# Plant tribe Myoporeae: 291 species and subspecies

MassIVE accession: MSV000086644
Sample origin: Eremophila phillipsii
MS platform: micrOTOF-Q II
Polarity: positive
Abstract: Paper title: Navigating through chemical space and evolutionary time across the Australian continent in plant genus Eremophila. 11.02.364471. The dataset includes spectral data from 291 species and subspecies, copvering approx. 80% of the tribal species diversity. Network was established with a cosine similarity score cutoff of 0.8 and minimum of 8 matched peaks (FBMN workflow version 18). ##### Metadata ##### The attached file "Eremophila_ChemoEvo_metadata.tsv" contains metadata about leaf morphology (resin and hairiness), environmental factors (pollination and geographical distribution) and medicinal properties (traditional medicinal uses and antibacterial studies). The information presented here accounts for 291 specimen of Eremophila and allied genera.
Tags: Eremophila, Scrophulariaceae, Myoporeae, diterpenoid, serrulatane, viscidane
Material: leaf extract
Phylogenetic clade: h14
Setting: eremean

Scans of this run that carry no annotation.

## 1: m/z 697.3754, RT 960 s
Mz = [205.088, 207.066, 221.079, 259.131, 269.190, 271.130, 273.149, 285.188, 291.157, 313.178, 314.187, 315.196, 331.192, 332.196, 349.202, 537.248, 661.361, 679.387]
ab = [7, 20, 6, 6, 10, 6, 19, 9, 10, 100, 14, 10, 45, 11, 8, 6, 9, 6]

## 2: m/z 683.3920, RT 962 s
Mz = [205.085, 269.188, 271.129, 273.151, 285.188, 295.165, 299.194, 301.172, 313.182, 314.179, 315.192, 317.215, 318.217, 331.187, 332.198, 349.202, 665.405, 666.395]
ab = [36, 11, 11, 19, 12, 9, 9, 10, 100, 20, 9, 24, 9, 58, 13, 15, 29, 18]

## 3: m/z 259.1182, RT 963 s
Mz = [141.072, 145.067, 155.079, 158.071, 159.079, 160.081, 171.081, 173.094, 185.056, 189.054, 199.075, 200.070, 203.069, 213.132, 215.143, 217.084, 241.124, 242.121]
ab = [8, 27, 11, 8, 42, 11, 25, 64, 8, 8, 18, 10, 29, 30, 28, 24, 100, 16]

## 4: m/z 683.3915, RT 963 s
Mz = [191.068, 205.088, 269.189, 271.136, 273.150, 285.182, 295.165, 313.179, 314.179, 317.211, 331.192, 332.197, 333.204, 349.192, 629.389, 647.411, 665.403, 666.403]
ab = [9, 34, 29, 14, 26, 27, 8, 100, 24, 20, 64, 13, 10, 13, 8, 8, 29, 19]

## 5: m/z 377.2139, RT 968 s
Mz = [147.085, 175.106, 189.091, 189.121, 190.132, 191.071, 205.085, 206.084, 215.103, 219.100, 229.156, 243.168, 257.188, 281.167, 299.199, 300.203, 302.181, 317.208]
ab = [7, 7, 11, 12, 7, 18, 100, 13, 6, 6, 13, 10, 8, 6, 22, 6, 7, 9]

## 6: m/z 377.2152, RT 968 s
Mz = [159.082, 161.095, 173.095, 187.075, 189.098, 191.071, 201.091, 201.128, 205.085, 206.092, 215.142, 219.101, 229.155, 243.138, 243.170, 257.192, 299.200, 300.201]
ab = [5, 12, 5, 8, 6, 13, 6, 9, 100, 16, 6, 9, 16, 8, 7, 7, 17, 6]

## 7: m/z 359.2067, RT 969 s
Mz = [147.080, 159.078, 161.096, 162.110, 173.096, 175.106, 187.076, 191.071, 201.132, 205.086, 206.084, 215.142, 219.099, 225.134, 229.155, 243.174, 257.188, 299.198]
ab = [12, 14, 37, 7, 12, 10, 23, 10, 11, 100, 20, 13, 10, 7, 11, 10, 11, 14]

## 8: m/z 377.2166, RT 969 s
Mz = [161.100, 175.112, 187.076, 187.106, 189.092, 191.072, 201.096, 205.086, 206.089, 215.114, 215.144, 219.097, 229.157, 243.174, 244.177, 257.195, 271.212, 299.198]
ab = [8, 7, 7, 6, 8, 17, 6, 100, 17, 6, 10, 8, 13, 14, 5, 9, 4, 24]

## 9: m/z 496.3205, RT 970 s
Mz = [86.097, 103.080, 104.108, 105.110, 122.075, 145.028, 163.039, 184.074, 478.319]
ab = [5, 5, 63, 7, 6, 6, 28, 100, 10]

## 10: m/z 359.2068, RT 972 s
Mz = [159.079, 161.097, 173.095, 175.080, 175.112, 187.076, 189.099, 191.072, 201.128, 205.086, 206.090, 215.143, 219.103, 225.122, 229.155, 243.140, 243.179, 299.214]
ab = [13, 46, 19, 8, 12, 29, 11, 17, 19, 100, 18, 28, 15, 11, 32, 10, 9, 8]

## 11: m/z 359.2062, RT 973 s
Mz = [133.061, 159.081, 161.097, 173.096, 187.080, 188.115, 189.088, 191.071, 201.096, 201.130, 205.086, 206.087, 215.143, 219.103, 229.123, 229.158, 257.190, 299.200]
ab = [10, 13, 48, 21, 20, 9, 11, 21, 10, 12, 100, 17, 11, 14, 17, 21, 11, 10]

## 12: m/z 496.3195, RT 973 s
Mz = [86.098, 104.108, 107.105, 163.039, 164.054, 184.073, 185.078, 236.145, 258.104, 313.273, 478.336, 479.301, 487.767]
ab = [5, 77, 4, 10, 5, 100, 7, 7, 4, 5, 7, 4, 4]

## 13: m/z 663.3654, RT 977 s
Mz = [187.075, 191.068, 205.087, 206.083, 213.135, 241.127, 259.140, 271.131, 285.184, 297.181, 298.185, 313.179, 314.190, 315.197, 331.190, 645.377, 645.473, 646.381]
ab = [8, 6, 26, 7, 7, 13, 19, 11, 9, 100, 16, 40, 11, 19, 20, 7, 7, 7]

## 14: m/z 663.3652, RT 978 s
Mz = [187.080, 205.091, 206.101, 241.121, 253.156, 259.134, 269.190, 285.190, 297.184, 298.187, 299.185, 313.178, 314.177, 315.190, 316.194, 331.186, 332.190, 645.390]
ab = [6, 19, 5, 20, 5, 32, 10, 10, 100, 17, 5, 28, 9, 12, 7, 19, 5, 10]

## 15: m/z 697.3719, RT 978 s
Mz = [189.053, 205.100, 207.063, 257.149, 259.131, 269.188, 271.131, 271.201, 297.182, 301.184, 313.183, 314.181, 315.192, 329.176, 331.189, 537.238, 538.253, 661.348]
ab = [16, 12, 8, 8, 10, 14, 11, 8, 10, 8, 100, 26, 16, 8, 41, 26, 9, 21]

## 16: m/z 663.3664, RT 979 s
Mz = [191.067, 203.110, 205.084, 241.123, 242.124, 259.135, 269.190, 285.188, 297.183, 298.192, 313.180, 315.200, 316.198, 331.186, 332.205, 609.358, 645.387, 646.372]
ab = [5, 5, 16, 17, 5, 29, 8, 14, 100, 24, 30, 16, 7, 13, 6, 6, 10, 7]

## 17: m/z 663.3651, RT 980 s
Mz = [203.106, 205.088, 206.087, 241.120, 259.133, 273.146, 285.182, 295.176, 297.186, 298.189, 299.191, 313.180, 315.198, 316.193, 331.189, 627.364, 645.361, 646.384]
ab = [6, 15, 7, 16, 30, 7, 8, 6, 100, 18, 6, 38, 27, 8, 15, 6, 8, 6]

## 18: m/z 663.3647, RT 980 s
Mz = [205.087, 241.122, 242.125, 259.133, 269.191, 273.149, 285.182, 297.185, 298.188, 313.181, 314.188, 315.193, 316.204, 331.195, 333.198, 627.359, 645.378, 646.383]
ab = [9, 17, 6, 24, 12, 6, 8, 100, 25, 47, 9, 18, 6, 15, 7, 6, 13, 6]

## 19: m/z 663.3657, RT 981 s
Mz = [109.099, 203.115, 205.086, 241.123, 259.132, 260.137, 271.134, 285.182, 297.186, 298.183, 313.181, 314.185, 315.195, 316.194, 331.188, 333.207, 645.381, 646.454]
ab = [6, 6, 18, 20, 32, 8, 7, 9, 100, 23, 37, 6, 31, 11, 13, 8, 12, 5]

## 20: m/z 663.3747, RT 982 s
Mz = [109.104, 187.076, 203.113, 205.086, 241.120, 259.134, 269.194, 297.186, 298.189, 313.181, 314.184, 315.194, 316.209, 331.189, 333.204, 627.355, 645.365, 646.361]
ab = [8, 8, 9, 25, 23, 35, 11, 100, 17, 57, 13, 34, 12, 23, 9, 9, 18, 9]

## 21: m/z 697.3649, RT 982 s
Mz = [109.105, 191.071, 205.083, 207.069, 219.101, 245.117, 259.134, 260.132, 271.201, 297.187, 313.182, 314.187, 315.192, 316.201, 329.176, 331.190, 347.186, 348.184]
ab = [22, 15, 21, 15, 21, 12, 38, 15, 12, 21, 33, 12, 82, 32, 58, 12, 100, 28]

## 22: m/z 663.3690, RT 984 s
Mz = [205.085, 241.122, 245.116, 259.133, 260.135, 269.192, 273.144, 285.186, 297.184, 298.190, 313.180, 314.185, 315.193, 316.202, 331.190, 332.190, 645.383, 646.370]
ab = [27, 25, 10, 49, 11, 15, 26, 19, 100, 28, 98, 26, 37, 10, 36, 12, 21, 8]

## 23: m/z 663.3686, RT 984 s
Mz = [187.076, 205.087, 241.124, 259.131, 260.137, 269.191, 271.134, 273.148, 285.184, 295.164, 297.184, 298.186, 313.178, 314.185, 315.193, 331.190, 627.368, 645.382]
ab = [7, 24, 20, 62, 11, 11, 8, 14, 14, 8, 100, 19, 88, 18, 41, 44, 10, 17]

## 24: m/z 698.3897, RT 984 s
Mz = [109.104, 127.110, 191.072, 205.085, 219.096, 245.117, 259.138, 260.136, 297.182, 313.183, 315.197, 316.197, 329.175, 330.165, 331.185, 347.183, 348.189, 349.193]
ab = [11, 16, 23, 40, 24, 13, 77, 17, 32, 24, 97, 22, 62, 19, 17, 100, 24, 11]

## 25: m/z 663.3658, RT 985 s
Mz = [205.088, 241.124, 259.133, 260.138, 269.189, 271.132, 273.152, 285.181, 297.184, 298.190, 313.179, 314.184, 315.197, 316.195, 331.191, 332.195, 645.384, 646.367]
ab = [27, 15, 57, 10, 18, 10, 22, 34, 89, 17, 100, 23, 40, 14, 46, 15, 24, 10]

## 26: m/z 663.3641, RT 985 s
Mz = [205.087, 241.122, 259.133, 260.138, 269.190, 273.147, 285.187, 297.184, 298.187, 313.182, 314.183, 315.200, 316.196, 331.189, 332.187, 349.196, 645.372, 646.394]
ab = [25, 18, 63, 10, 14, 21, 20, 100, 21, 82, 13, 26, 9, 32, 8, 9, 19, 11]

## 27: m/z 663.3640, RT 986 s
Mz = [187.076, 191.072, 205.086, 241.123, 259.133, 260.137, 269.191, 273.150, 285.186, 297.185, 298.194, 313.179, 314.184, 315.197, 316.196, 331.191, 332.194, 645.382]
ab = [10, 7, 22, 17, 89, 13, 14, 23, 21, 95, 16, 100, 26, 42, 12, 46, 10, 17]

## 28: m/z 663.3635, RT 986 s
Mz = [205.086, 241.126, 259.134, 260.138, 269.197, 271.128, 273.151, 285.184, 297.185, 298.187, 313.179, 314.182, 315.197, 316.198, 331.189, 332.195, 645.371, 646.374]
ab = [24, 12, 59, 10, 11, 14, 19, 20, 96, 18, 100, 22, 33, 9, 53, 9, 20, 9]

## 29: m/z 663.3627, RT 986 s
Mz = [203.110, 205.084, 241.120, 245.119, 259.133, 260.135, 269.189, 273.152, 285.186, 297.184, 298.190, 313.178, 314.182, 315.196, 316.198, 331.189, 332.198, 645.381]
ab = [8, 21, 26, 8, 61, 11, 18, 16, 17, 88, 21, 100, 26, 30, 9, 42, 9, 15]

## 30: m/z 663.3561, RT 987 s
Mz = [109.099, 191.067, 205.088, 241.121, 259.132, 260.137, 269.186, 271.131, 273.152, 285.184, 297.186, 298.192, 313.180, 314.183, 315.195, 331.191, 332.190, 645.377]
ab = [11, 11, 33, 22, 59, 11, 14, 15, 14, 23, 81, 21, 100, 19, 36, 46, 14, 16]

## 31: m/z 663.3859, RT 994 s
Mz = [187.071, 205.083, 219.100, 241.124, 245.120, 255.177, 259.133, 269.193, 271.136, 285.187, 297.188, 298.187, 313.178, 314.176, 315.192, 331.194, 645.355, 663.388]
ab = [7, 16, 5, 16, 6, 9, 15, 7, 7, 7, 37, 16, 40, 11, 14, 10, 9, 100]

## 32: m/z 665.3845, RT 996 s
Mz = [191.088, 205.082, 241.118, 257.186, 269.190, 271.132, 285.180, 297.193, 298.188, 313.177, 314.181, 315.198, 317.205, 331.190, 332.202, 350.228, 610.371, 663.383]
ab = [22, 85, 39, 20, 29, 23, 26, 51, 31, 100, 32, 27, 17, 52, 18, 17, 18, 70]

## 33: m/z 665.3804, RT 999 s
Mz = [191.070, 205.087, 245.124, 257.188, 285.186, 297.180, 298.184, 313.180, 314.185, 314.220, 317.206, 331.191, 332.181, 335.230, 341.250, 610.348, 629.397, 663.382]
ab = [21, 100, 16, 16, 15, 17, 16, 73, 43, 34, 44, 36, 16, 14, 14, 18, 28, 48]

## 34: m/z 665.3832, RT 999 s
Mz = [161.098, 203.103, 205.085, 213.099, 225.085, 241.125, 256.177, 259.133, 285.185, 297.190, 298.194, 299.197, 313.178, 314.205, 317.203, 331.177, 332.215, 663.374]
ab = [21, 19, 79, 14, 14, 27, 16, 19, 26, 25, 17, 17, 100, 28, 20, 63, 16, 35]

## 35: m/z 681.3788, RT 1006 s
Mz = [191.071, 205.087, 206.093, 219.106, 259.134, 269.187, 271.134, 273.149, 291.160, 313.179, 314.184, 315.193, 316.206, 331.190, 332.194, 333.196, 349.198, 350.209]
ab = [24, 50, 18, 14, 60, 12, 13, 35, 25, 100, 21, 83, 14, 88, 22, 13, 25, 13]

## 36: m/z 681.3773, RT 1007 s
Mz = [191.068, 205.086, 219.104, 259.131, 260.133, 269.187, 271.131, 273.149, 291.159, 313.183, 314.183, 315.196, 316.196, 331.192, 332.194, 333.202, 349.202, 627.393]
ab = [35, 59, 21, 88, 17, 20, 22, 57, 33, 82, 19, 87, 23, 100, 17, 21, 41, 21]

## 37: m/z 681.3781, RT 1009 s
Mz = [191.070, 205.087, 219.100, 259.131, 260.135, 271.132, 273.144, 285.187, 291.159, 313.181, 314.184, 315.194, 316.204, 331.189, 332.190, 349.203, 609.364, 627.381]
ab = [34, 41, 19, 46, 11, 14, 44, 11, 37, 68, 21, 60, 12, 100, 25, 20, 10, 12]

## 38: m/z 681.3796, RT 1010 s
Mz = [191.072, 205.084, 219.101, 259.133, 260.132, 271.135, 273.148, 274.156, 285.180, 291.159, 313.180, 314.189, 315.196, 316.201, 331.193, 332.191, 349.201, 627.387]
ab = [30, 46, 17, 60, 11, 12, 42, 13, 19, 48, 79, 19, 71, 21, 100, 18, 24, 12]

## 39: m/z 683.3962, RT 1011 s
Mz = [191.078, 205.085, 259.131, 269.190, 273.150, 274.144, 285.180, 291.151, 313.180, 314.186, 315.192, 317.216, 331.189, 332.187, 332.240, 349.205, 665.411, 666.405]
ab = [14, 43, 26, 16, 48, 11, 24, 17, 100, 47, 37, 18, 68, 21, 12, 19, 43, 18]

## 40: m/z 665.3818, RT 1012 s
Mz = [191.076, 205.086, 259.137, 260.131, 271.196, 297.191, 299.205, 313.180, 313.239, 314.177, 315.197, 317.202, 331.194, 333.201, 333.230, 629.386, 629.463, 630.389]
ab = [24, 91, 44, 22, 27, 33, 26, 100, 32, 34, 87, 23, 28, 27, 31, 46, 19, 22]

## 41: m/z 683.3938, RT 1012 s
Mz = [191.071, 205.089, 259.132, 269.190, 273.150, 285.186, 291.163, 295.166, 313.181, 314.183, 315.193, 317.218, 331.193, 332.194, 349.203, 629.375, 665.408, 666.423]
ab = [13, 38, 13, 13, 30, 20, 17, 22, 100, 28, 17, 27, 56, 16, 13, 16, 41, 17]

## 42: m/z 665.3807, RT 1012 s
Mz = [191.067, 205.085, 206.089, 215.142, 259.132, 260.132, 271.127, 285.191, 297.185, 313.180, 314.187, 315.197, 316.212, 317.207, 331.191, 333.211, 629.378, 630.395]
ab = [16, 99, 13, 13, 68, 15, 18, 13, 42, 62, 26, 100, 18, 21, 33, 25, 37, 14]

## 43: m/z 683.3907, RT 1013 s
Mz = [205.085, 259.135, 271.138, 273.150, 285.187, 295.170, 299.202, 313.181, 314.182, 315.193, 317.213, 318.219, 331.190, 332.202, 629.368, 647.408, 665.401, 666.428]
ab = [47, 10, 10, 28, 24, 14, 11, 100, 23, 13, 22, 11, 65, 15, 13, 11, 39, 14]

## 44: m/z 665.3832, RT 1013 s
Mz = [203.106, 205.085, 206.088, 259.133, 260.135, 295.171, 297.182, 299.201, 313.178, 314.188, 315.195, 317.212, 331.190, 333.196, 629.382, 630.395, 647.400, 648.385]
ab = [14, 92, 15, 82, 20, 14, 63, 20, 92, 22, 100, 17, 33, 32, 69, 16, 31, 14]

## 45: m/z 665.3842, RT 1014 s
Mz = [191.066, 205.086, 206.092, 259.134, 260.134, 269.199, 271.134, 297.183, 299.196, 313.177, 314.182, 315.194, 316.198, 317.203, 331.192, 333.208, 629.372, 630.388]
ab = [17, 91, 13, 100, 16, 17, 17, 39, 24, 60, 18, 83, 34, 15, 27, 23, 47, 30]

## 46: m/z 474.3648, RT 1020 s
Mz = [236.146, 241.215, 456.378]
ab = [100, 14, 27]

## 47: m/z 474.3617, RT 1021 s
Mz = [91.035, 135.118, 236.149, 456.374, 457.378]
ab = [13, 13, 100, 47, 33]

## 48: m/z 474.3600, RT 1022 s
Mz = [236.147, 237.157, 456.369, 456.441, 456.511, 457.367]
ab = [100, 19, 31, 11, 8, 17]

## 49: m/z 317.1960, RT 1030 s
Mz = [107.051, 119.087, 129.065, 133.064, 146.073, 147.080, 159.082, 161.098, 162.100, 173.060, 177.054, 187.077, 191.069, 192.080, 201.088, 205.085, 206.089, 219.102]
ab = [9, 6, 8, 21, 8, 29, 12, 100, 9, 9, 14, 36, 42, 8, 18, 97, 18, 26]

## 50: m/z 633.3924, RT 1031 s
Mz = [161.093, 191.069, 205.087, 206.088, 219.105, 221.115, 229.161, 241.122, 259.137, 271.202, 273.221, 299.198, 300.202, 317.212, 318.215, 318.279, 319.212, 597.397]
ab = [4, 22, 100, 18, 18, 2, 3, 2, 3, 3, 4, 15, 6, 49, 8, 3, 3, 2]

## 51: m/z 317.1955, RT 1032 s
Mz = [107.048, 133.066, 146.074, 147.080, 159.083, 161.096, 162.100, 171.087, 173.060, 175.112, 177.055, 187.076, 191.071, 192.075, 201.092, 205.086, 206.091, 219.100]
ab = [6, 22, 7, 37, 6, 95, 14, 5, 14, 11, 21, 46, 54, 6, 8, 100, 19, 23]

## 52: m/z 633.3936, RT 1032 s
Mz = [161.094, 177.054, 191.069, 192.078, 205.086, 206.090, 219.101, 229.157, 230.162, 233.119, 257.190, 271.207, 272.206, 299.199, 300.201, 317.212, 318.214, 597.377]
ab = [2, 2, 17, 2, 100, 13, 15, 6, 2, 2, 2, 3, 1, 23, 4, 45, 11, 2]

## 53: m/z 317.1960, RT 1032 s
Mz = [71.085, 107.049, 133.065, 143.086, 147.080, 159.078, 161.096, 162.100, 173.063, 175.112, 177.055, 187.076, 191.071, 192.074, 201.093, 205.087, 206.088, 219.103]
ab = [6, 7, 19, 5, 33, 5, 100, 11, 10, 7, 16, 55, 42, 6, 6, 93, 16, 18]

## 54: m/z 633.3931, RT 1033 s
Mz = [161.097, 177.054, 187.074, 191.071, 192.073, 205.086, 206.089, 219.102, 220.107, 229.159, 257.188, 271.207, 299.200, 300.203, 317.210, 318.215, 319.212, 597.395]
ab = [3, 2, 2, 17, 2, 100, 14, 16, 3, 3, 1, 3, 20, 4, 47, 10, 2, 2]

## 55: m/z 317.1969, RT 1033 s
Mz = [71.085, 107.049, 133.065, 146.074, 147.080, 161.096, 162.100, 173.057, 175.114, 177.056, 187.075, 191.070, 192.075, 201.094, 205.086, 206.089, 219.102, 220.102]
ab = [7, 6, 15, 5, 26, 79, 9, 13, 5, 14, 45, 46, 6, 5, 100, 13, 18, 5]

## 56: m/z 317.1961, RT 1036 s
Mz = [71.084, 107.048, 119.086, 133.064, 147.081, 159.082, 161.096, 162.100, 173.061, 175.112, 177.055, 187.076, 188.082, 191.071, 201.093, 205.086, 206.090, 219.101]
ab = [6, 5, 5, 24, 24, 6, 97, 10, 10, 6, 16, 50, 5, 45, 8, 100, 16, 23]

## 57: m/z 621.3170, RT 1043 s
Mz = [189.049, 245.167, 259.127, 267.165, 269.189, 270.191, 273.148, 283.184, 285.187, 295.168, 313.180, 314.187, 331.188, 332.194, 567.312, 585.339]
ab = [6, 6, 6, 7, 100, 21, 41, 6, 6, 16, 71, 16, 13, 13, 14, 8]

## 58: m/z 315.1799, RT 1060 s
Mz = [67.053, 68.056, 69.067, 109.101, 110.103, 159.078, 161.100, 187.075, 189.088, 201.121, 205.086, 207.108, 231.102, 233.123, 241.127, 245.119, 259.142, 269.194]
ab = [15, 9, 7, 100, 10, 9, 14, 11, 13, 8, 21, 30, 13, 7, 7, 7, 8, 6]

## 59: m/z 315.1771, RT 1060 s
Mz = [67.054, 81.069, 109.102, 110.105, 147.084, 154.082, 161.098, 189.113, 205.105, 207.110, 208.103, 231.104, 233.114, 241.121, 245.125, 259.125, 269.192, 297.185]
ab = [20, 10, 100, 11, 5, 4, 6, 7, 8, 10, 6, 8, 4, 6, 5, 7, 5, 5]

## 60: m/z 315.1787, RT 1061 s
Mz = [67.053, 69.073, 79.053, 81.069, 109.101, 110.105, 147.080, 159.079, 161.095, 171.076, 189.092, 205.084, 207.105, 231.096, 241.125, 245.117, 260.124, 297.179]
ab = [17, 3, 4, 10, 100, 11, 8, 5, 8, 5, 4, 8, 14, 6, 6, 6, 3, 4]

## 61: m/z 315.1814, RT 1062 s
Mz = [67.055, 68.063, 69.069, 81.070, 93.073, 109.101, 110.107, 161.095, 187.073, 189.092, 203.073, 205.087, 207.101, 208.100, 231.102, 241.117, 245.117, 259.133]
ab = [17, 3, 3, 10, 3, 100, 6, 2, 5, 3, 2, 4, 17, 2, 5, 4, 3, 3]

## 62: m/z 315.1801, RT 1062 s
Mz = [67.054, 81.069, 109.101, 110.104, 159.091, 161.093, 175.114, 187.074, 189.089, 191.076, 205.084, 207.100, 208.106, 215.106, 231.101, 245.116, 259.132, 269.191]
ab = [15, 5, 100, 9, 2, 3, 2, 2, 4, 2, 3, 13, 4, 2, 4, 3, 2, 2]

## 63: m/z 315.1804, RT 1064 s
Mz = [67.054, 68.057, 79.056, 81.071, 107.087, 109.101, 110.105, 161.095, 189.092, 190.094, 203.099, 207.104, 208.108, 217.117, 229.126, 231.101, 232.104, 245.118]
ab = [19, 1, 1, 7, 1, 100, 8, 3, 5, 1, 1, 14, 3, 1, 2, 5, 1, 2]

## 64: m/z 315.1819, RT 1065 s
Mz = [67.054, 69.070, 81.069, 107.089, 109.102, 110.104, 159.081, 161.098, 189.090, 190.094, 207.101, 208.106, 231.104, 245.112, 287.202]
ab = [17, 2, 6, 1, 100, 10, 1, 3, 5, 1, 15, 1, 4, 1, 1]

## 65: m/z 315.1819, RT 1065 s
Mz = [67.055, 68.057, 69.069, 81.071, 107.085, 109.102, 110.104, 161.094, 187.075, 189.091, 207.102, 208.106, 229.127, 231.102, 232.104, 245.120]
ab = [19, 1, 2, 6, 1, 100, 9, 3, 1, 5, 14, 2, 1, 5, 1, 1]

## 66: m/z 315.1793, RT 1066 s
Mz = [67.054, 68.057, 69.070, 79.052, 81.069, 107.089, 109.102, 110.104, 161.096, 189.093, 203.112, 205.090, 207.101, 208.105, 231.103, 232.106, 245.116]
ab = [17, 1, 2, 1, 7, 2, 100, 8, 2, 6, 1, 2, 12, 2, 4, 1, 2]

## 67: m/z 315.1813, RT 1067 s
Mz = [67.054, 69.069, 79.056, 81.070, 95.086, 107.087, 109.101, 110.104, 159.079, 161.097, 187.080, 189.094, 205.085, 207.102, 208.104, 213.087, 231.102, 232.105]
ab = [15, 2, 1, 7, 1, 2, 100, 9, 1, 3, 1, 4, 1, 12, 1, 1, 5, 3]

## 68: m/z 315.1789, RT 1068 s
Mz = [67.054, 68.058, 81.068, 107.086, 109.102, 110.105, 143.084, 159.092, 161.095, 187.076, 189.090, 207.103, 208.106, 217.119, 231.103, 232.112, 245.116, 287.203]
ab = [17, 1, 7, 2, 100, 9, 2, 1, 5, 3, 5, 15, 2, 1, 5, 1, 2, 1]

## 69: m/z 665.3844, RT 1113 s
Mz = [191.064, 205.085, 215.140, 219.102, 259.132, 260.129, 297.180, 297.266, 315.198, 316.196, 317.207, 331.183, 333.203, 334.212, 611.391, 612.360, 613.384, 629.384]
ab = [11, 16, 5, 8, 30, 8, 7, 4, 100, 26, 6, 8, 26, 8, 8, 7, 5, 6]

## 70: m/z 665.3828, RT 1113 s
Mz = [191.069, 205.088, 215.139, 219.102, 259.130, 260.137, 271.209, 297.180, 313.177, 315.196, 316.199, 317.201, 333.205, 334.210, 593.359, 611.373, 612.354, 613.377]
ab = [8, 17, 5, 4, 24, 4, 4, 3, 4, 100, 17, 5, 27, 6, 3, 17, 6, 3]

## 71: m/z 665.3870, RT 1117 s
Mz = [191.073, 203.069, 205.097, 206.080, 219.102, 231.095, 245.111, 259.135, 271.202, 315.195, 316.198, 333.207, 334.211, 593.375, 611.362, 612.365, 612.406, 629.378]
ab = [7, 7, 11, 5, 5, 6, 5, 14, 6, 100, 21, 30, 8, 6, 17, 6, 8, 9]

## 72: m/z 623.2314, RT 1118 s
Mz = [199.153, 263.151, 269.217, 271.138, 289.139, 289.199, 290.141, 471.798, 545.218, 569.357, 573.208, 587.334, 588.332, 605.244, 605.343, 606.250]
ab = [12, 12, 15, 14, 99, 11, 20, 12, 25, 13, 13, 45, 32, 100, 54, 29]

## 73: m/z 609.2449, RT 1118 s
Mz = [85.074, 147.108, 591.276]
ab = [69, 80, 100]

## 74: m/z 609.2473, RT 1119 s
Mz = [107.102, 217.106, 259.240, 505.550, 591.456]
ab = [75, 90, 100, 88, 100]
